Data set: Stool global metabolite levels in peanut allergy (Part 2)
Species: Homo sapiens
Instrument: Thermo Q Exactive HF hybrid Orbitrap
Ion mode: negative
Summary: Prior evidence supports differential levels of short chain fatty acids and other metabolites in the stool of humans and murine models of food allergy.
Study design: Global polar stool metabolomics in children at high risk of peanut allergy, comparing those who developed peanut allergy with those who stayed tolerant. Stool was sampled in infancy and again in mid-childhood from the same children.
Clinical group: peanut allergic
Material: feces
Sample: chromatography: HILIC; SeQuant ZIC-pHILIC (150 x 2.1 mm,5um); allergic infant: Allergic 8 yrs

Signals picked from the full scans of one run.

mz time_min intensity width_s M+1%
235.0721 5.19 8.1e4 22 -
102.0632 5.19 7.4e4 33 -
263.0767 5.19 6.9e4 13 -
302.1722 5.19 6.7e4 27 -
181.0503 5.19 6.6e4 22 -
244.1174 5.19 6.4e4 6 -
249.0878 5.19 5.9e4 8 -
91.0389 5.19 5.9e4 4 -
197.0811 5.19 5.1e4 10 -
142.0319 5.19 4.6e4 9 -
222.0909 5.19 4.3e4 12 -
203.0556 5.21 1.6e5 82 -
131.0706 5.21 1.1e5 23 -
149.0600 5.21 9.7e4 13 -
301.2018 5.21 9.5e4 18 -
343.1032 5.21 9.2e4 24 -
96.9687 5.21 7.9e4 10 -
190.0532 5.21 5.1e4 5 -
359.2070 5.21 4.8e4 4 -
257.1031 5.23 6.1e4 8 -
174.9851 5.23 5.3e4 14 -
196.0608 5.26 2.2e5 31 -
331.1183 5.26 2.0e5 27 25
157.1225 5.26 1.1e5 13 -
119.0493 5.26 6.6e4 17 -
281.1392 5.26 4.9e4 10 -
165.0936 5.28 1.1e5 19 -
347.1132 5.28 7.9e4 8 -
190.0537 5.28 7.4e4 27 -
190.0173 5.28 6.0e4 15 -
169.0167 5.28 5.6e4 16 -
287.1496 5.28 5.2e4 14 -
77.7882 5.28 4.4e4 5 -
343.0933 5.28 4.2e4 14 -
231.1347 5.30 2.4e5 38 -
133.9904 5.30 1.5e5 18 -
138.0552 5.30 1.4e5 8 -
121.0651 5.30 1.0e5 10 -
149.0599 5.30 9.0e4 11 -
145.0498 5.30 8.3e4 38 -
